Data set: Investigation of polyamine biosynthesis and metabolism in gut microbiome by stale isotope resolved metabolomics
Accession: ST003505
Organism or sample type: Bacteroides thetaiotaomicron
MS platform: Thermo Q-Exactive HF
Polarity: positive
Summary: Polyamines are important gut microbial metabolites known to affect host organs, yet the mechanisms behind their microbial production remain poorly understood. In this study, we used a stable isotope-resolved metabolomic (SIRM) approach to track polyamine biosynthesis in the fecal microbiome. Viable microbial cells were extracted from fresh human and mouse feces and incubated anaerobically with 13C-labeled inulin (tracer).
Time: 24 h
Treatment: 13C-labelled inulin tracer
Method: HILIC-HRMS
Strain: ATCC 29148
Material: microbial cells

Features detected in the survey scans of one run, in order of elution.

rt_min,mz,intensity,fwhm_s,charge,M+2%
8.02,197.0894,2.2e5,20,-,-
8.03,272.1336,2.2e5,17,-,-
8.04,175.1188,2.4e5,6,-,-
8.04,333.1900,2.2e5,20,-,-
8.05,313.1740,3.1e6,17,2,-
8.05,133.0608,9.7e5,24,-,-
8.05,147.1127,4.2e5,19,-,-
8.05,175.1170,3.9e5,14,-,-
8.05,334.1791,3.0e5,19,2,-
8.05,420.2812,2.4e5,14,-,-
8.09,193.6234,7.1e5,19,-,-
8.09,290.1708,5.9e5,18,-,-
8.09,137.5972,5.6e5,17,-,-
8.09,243.1450,2.2e5,33,-,-
8.10,299.1711,8.6e5,17,-,-
8.10,129.1022,2.7e5,23,-,-
8.10,402.2456,2.6e5,55,-,-
8.10,489.3025,2.5e5,17,-,-
8.11,318.1768,3.5e5,19,-,-
8.12,123.5943,9.3e5,11,-,-
8.12,231.1450,3.0e5,17,-,-
8.13,124.0870,6.0e5,29,-,-
8.13,300.1663,4.7e5,17,1,-
8.13,175.1179,2.2e5,8,-,-
8.14,440.7388,7.8e5,21,-,-
8.14,299.6727,3.1e5,17,-,-
8.14,387.2430,2.3e5,19,-,-
8.16,201.6265,2.6e5,8,-,-
8.17,440.2375,1.7e6,19,1,-
8.17,123.5943,7.5e5,7,-,-
8.17,361.1713,5.5e5,75,-,-
8.17,384.4025,3.2e5,49,-,-
8.17,356.3713,3.1e5,73,-,-
8.17,217.1545,2.7e5,16,-,-
8.17,390.2113,2.2e5,24,-,-
8.18,120.0657,1.5e6,5,-,-
8.18,386.2393,1.4e6,19,-,-
8.18,114.0915,7.5e5,14,-,-
8.18,310.1129,3.1e5,21,-,-
8.18,441.4046,3.0e5,29,-,-
